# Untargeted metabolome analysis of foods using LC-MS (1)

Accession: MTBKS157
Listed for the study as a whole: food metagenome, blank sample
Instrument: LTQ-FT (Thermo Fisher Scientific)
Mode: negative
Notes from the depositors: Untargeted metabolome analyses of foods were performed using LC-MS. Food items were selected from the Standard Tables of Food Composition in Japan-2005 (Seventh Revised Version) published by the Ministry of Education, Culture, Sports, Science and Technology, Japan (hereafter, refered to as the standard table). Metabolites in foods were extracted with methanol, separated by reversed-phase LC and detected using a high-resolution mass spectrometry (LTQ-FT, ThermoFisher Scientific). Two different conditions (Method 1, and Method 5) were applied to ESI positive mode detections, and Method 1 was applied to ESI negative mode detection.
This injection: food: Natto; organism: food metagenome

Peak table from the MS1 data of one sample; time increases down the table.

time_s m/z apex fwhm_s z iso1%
1316 442.231 6.1e4 52 1 24
1321 650.230 2.2e5 27 1 27
1325 630.238 1.2e5 22 1 19
1329 359.157 7.8e4 18 1 15
1329 330.167 7.8e4 16 1 15
1331 610.248 5.9e4 18 1 28
1334 328.188 6.5e4 18 1 14
1337 444.210 1.2e5 18 1 17
1339 792.326 8.6e4 18 1 31
1341 577.321 2.8e5 12 1 23
1341 244.130 5.9e4 20 - -
1343 830.500 7.1e4 16 1 44
1349 316.152 1.1e5 19 1 13
1353 755.316 6.7e4 19 1 30
1354 318.167 8.5e4 19 1 14
1358 854.374 7.3e4 37 - -
1360 600.337 1.2e5 19 1 23
1360 320.173 9.8e4 19 1 17
1366 853.371 1.9e5 33 - -
1368 588.110 1.0e5 16 1 21
1368 645.274 9.0e4 14 1 24
1370 687.332 6.3e4 14 1 27
1374 783.373 1.1e5 51 - -
1378 283.069 3.0e5 16 1 8
1378 774.353 1.3e5 14 1 34
1378 251.104 1.2e5 16 1 12
1378 938.387 6.5e4 14 1 37
1378 567.144 6.1e4 14 1 26
1381 575.232 9.0e4 14 1 19
1381 806.369 8.4e4 16 1 35
1384 533.237 9.9e4 12 1 26
1386 892.396 8.5e4 12 1 40
1394 316.188 6.9e4 17 1 16
1395 373.209 1.1e5 9 1 18
1399 302.172 1.7e5 15 1 12
1403 589.248 5.7e4 19 1 24
1405 521.200 5.7e4 13 - -
1406 215.140 9.2e4 17 1 10
1406 635.280 6.4e4 12 1 26
1409 668.301 9.3e4 13 1 28
1409 626.363 5.9e4 12 1 30
1410 730.301 5.8e4 13 - -
1412 644.283 1.9e5 11 1 22
1412 640.368 1.8e5 19 1 28
1412 487.216 1.2e5 15 1 22
1412 308.125 7.4e4 15 1 11
1414 359.194 6.5e4 8 - -
1416 292.130 8.0e4 15 1 17
1416 417.199 6.6e4 17 1 13
1418 731.322 2.1e5 13 1 30
1418 614.342 1.2e5 11 1 26
1418 834.364 1.1e5 15 1 40
1418 357.214 1.1e5 9 - -
1418 911.439 5.9e4 13 1 39
1420 415.220 2.8e5 15 1 19
1420 992.482 2.1e5 11 1 45
1420 359.194 1.1e5 11 1 13
1420 724.364 8.6e4 13 1 28
1421 847.397 7.6e4 13 1 42
1423 478.242 2.2e5 13 1 19
1423 422.168 1.6e5 15 1 19
1425 357.215 1.8e5 11 1 14
1425 543.279 9.6e4 15 1 23
1425 518.320 9.3e4 15 1 18
1425 458.262 8.2e4 13 1 21
1431 521.201 8.9e4 13 1 26
1431 603.373 7.9e4 13 1 24
1432 863.439 1.0e5 11 1 33
1432 281.114 9.9e4 17 1 14
1435 332.183 1.2e5 8 - -
1438 470.226 9.7e4 17 1 18
1440 861.385 1.8e5 12 1 35
1440 332.183 1.6e5 8 1 12
1440 265.120 9.9e4 18 - -
1442 302.172 7.4e4 20 1 16
1444 567.279 6.8e4 44 - -
1448 913.470 1.7e5 12 1 33
1450 626.243 1.2e5 16 1 28
1452 330.167 9.4e4 14 1 12
1456 274.093 2.2e5 14 - -
1458 357.214 1.2e5 17 1 14
1458 446.190 7.8e4 15 1 19
1463 875.402 1.5e5 11 1 43
1465 704.274 2.2e5 12 1 28
1465 734.311 2.2e5 11 1 28
1465 634.259 7.2e4 14 1 35
1467 570.316 1.7e5 12 1 28
1467 636.311 1.5e5 10 1 26
1467 913.470 1.2e5 12 1 37
1469 315.168 7.4e4 16 - -
1470 360.177 8.5e4 7 - -
1470 459.200 7.3e4 12 - -
1472 765.354 1.1e5 13 1 33
1476 934.428 9.4e4 11 1 48
1477 309.109 1.8e5 13 1 11
1477 279.099 1.5e5 15 1 15
1477 573.253 7.4e4 15 1 28
1477 685.316 6.5e4 13 1 34
1479 670.295 7.5e4 11 1 30
1479 316.152 7.3e4 15 1 14
1479 558.253 6.3e4 13 1 21
1479 329.183 6.2e4 18 1 13
1481 721.362 2.3e5 10 1 31
1481 801.437 1.1e5 13 1 34
1485 913.343 5.7e4 13 1 42
1487 301.177 2.1e5 18 1 14
1487 576.278 1.1e5 16 1 22
1487 549.194 9.6e4 43 1 20
1489 458.262 6.6e4 12 1 23
1489 591.289 6.4e4 16 1 26
1490 806.333 2.4e5 20 1 32
1490 992.482 2.4e5 12 1 41
1490 316.188 1.2e5 12 1 16
1492 486.257 7.2e4 148 1 23
1492 600.337 6.1e4 12 1 27
1494 373.209 1.3e5 14 1 15
1494 832.333 6.2e4 13 1 35
1496 626.243 7.3e4 16 1 27
1496 364.152 7.0e4 13 1 14
1496 473.237 6.8e4 13 1 15
1497 314.172 7.5e4 18 1 13
1499 308.125 1.2e5 13 1 11
1499 607.310 1.1e5 13 1 34
1499 570.236 6.9e4 9 1 26
1503 685.316 6.9e4 18 1 28
1505 660.310 7.5e4 13 1 26
1507 935.412 1.8e5 22 1 43
1507 401.204 1.5e5 18 1 17
1507 407.194 1.1e5 13 1 19
1507 341.183 7.2e4 10 1 14
1510 743.431 7.9e4 12 1 34
1512 490.198 2.1e5 10 1 20
1514 532.226 1.9e5 14 1 21
1514 358.218 7.0e4 12 - -
1514 715.436 6.6e4 9 1 41
1515 316.188 1.0e5 16 1 13
1519 452.179 1.0e5 11 1 17
1519 395.157 6.5e4 13 1 19
1519 366.131 6.0e4 9 - -
1521 587.280 2.6e5 11 1 20
1521 301.177 6.0e4 14 1 19
1523 863.439 7.9e4 13 1 38
1523 380.146 5.7e4 14 1 15
1525 423.152 6.1e4 13 1 20
1530 589.284 7.8e4 12 1 33
1531 982.534 5.9e4 12 1 36
1533 759.332 1.3e5 8 - -
1533 302.118 1.2e5 15 1 15
1535 867.458 1.7e5 14 1 41
1537 258.146 2.2e5 11 1 12
1537 247.112 2.0e5 5 1 17
1538 329.172 2.6e5 11 1 17
1539 201.124 8.1e4 8 - -
1539 275.107 7.1e4 8 - -
1541 217.119 1.6e5 5 - -
1541 301.177 8.4e4 8 1 18
1541 231.135 7.9e4 8 - -
1541 286.177 6.0e4 28 1 20
1543 673.220 7.2e4 13 1 25
1546 574.273 6.0e4 59 - -
1546 466.267 5.7e4 35 - -
1548 346.162 8.7e4 24 - -
1550 259.130 1.8e5 50 1 13
1550 435.246 1.0e5 20 1 20
1556 435.189 9.8e4 23 1 24
1558 411.151 6.0e4 14 1 17
1559 657.357 2.0e5 18 1 26
1561 676.262 1.0e5 98 - -
1561 331.067 5.8e4 14 - -
1569 589.248 6.5e4 91 - -
1569 218.103 6.5e4 16 - -
1571 274.093 2.7e5 7 - -
1571 483.173 9.8e4 23 1 22
1571 769.301 5.7e4 125 1 34
1573 431.179 1.4e5 120 - -
1575 492.220 6.0e4 18 - -
1582 457.231 1.3e5 18 1 19
1582 549.194 1.0e5 16 1 21
1582 805.341 9.9e4 21 1 30
1584 218.104 8.9e4 39 1 10
1586 493.204 1.0e5 18 1 20
1586 586.131 7.4e4 14 1 18
1586 314.172 7.1e4 16 - -
1588 698.264 2.2e5 18 1 27
1589 456.246 2.7e5 20 1 18
1591 314.172 7.9e4 13 1 12
1591 633.300 5.7e4 20 1 31
1593 358.199 6.0e4 9 - -
1598 437.168 7.2e4 19 1 16
1606 465.163 7.2e4 17 - -
1608 358.199 1.4e5 21 1 15
1616 385.257 1.7e5 11 1 17
1617 387.189 9.7e4 148 - -
1617 541.336 6.7e4 19 1 24
1619 660.321 1.7e5 17 1 25
1619 895.371 1.2e5 15 1 44
1621 807.317 8.3e4 17 1 35
1623 556.274 1.2e5 22 1 26
1623 587.280 1.1e5 19 1 22
1623 244.130 6.1e4 45 1 11
